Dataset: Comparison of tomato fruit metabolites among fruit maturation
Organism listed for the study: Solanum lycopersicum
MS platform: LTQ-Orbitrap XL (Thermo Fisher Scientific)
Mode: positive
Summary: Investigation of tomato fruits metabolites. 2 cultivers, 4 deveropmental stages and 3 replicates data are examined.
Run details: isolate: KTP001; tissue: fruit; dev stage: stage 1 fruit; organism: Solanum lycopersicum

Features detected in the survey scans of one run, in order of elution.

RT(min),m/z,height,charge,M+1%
66.02,578.107,3.9e4,-,-
66.06,327.071,3.9e4,-,-
66.06,818.412,3.3e4,-,-
66.22,327.081,3.8e4,-,-
66.25,578.274,3.4e4,-,-
66.28,235.176,6.2e4,-,-
66.44,235.175,5.8e4,-,-
66.44,327.087,3.4e4,-,-
66.47,818.413,4.0e4,-,-
66.51,578.086,3.4e4,-,-
66.54,535.271,3.7e4,-,-
66.57,238.071,9.6e4,-,-
66.57,327.080,5.6e4,-,-
66.57,577.933,3.2e4,-,-
66.60,199.259,3.6e4,-,-
66.60,577.999,3.2e4,-,-
66.76,199.264,6.0e4,-,-
66.82,101.060,4.5e4,-,-
66.85,230.102,2.3e5,-,-
66.85,327.072,5.4e4,-,-
66.85,353.341,3.2e4,-,-
66.85,235.170,3.1e4,-,-
66.89,235.175,5.1e4,-,-
66.95,327.063,4.2e4,-,-
66.95,545.944,3.2e4,-,-
67.01,235.175,8.4e4,-,-
67.11,327.076,4.7e4,-,-
67.11,235.188,3.9e4,-,-
67.11,378.044,3.4e4,-,-
67.18,235.184,9.5e4,-,-
67.21,327.087,4.5e4,-,-
67.21,171.102,3.6e4,-,-
67.27,235.172,4.1e4,-,-
67.27,235.189,3.5e4,-,-
67.37,199.265,6.1e4,-,-
67.50,327.068,5.1e4,-,-
67.53,338.342,6.1e4,1,31
67.57,384.347,5.2e4,1,27
67.57,540.612,4.6e4,3,90
67.73,310.310,8.6e4,1,29
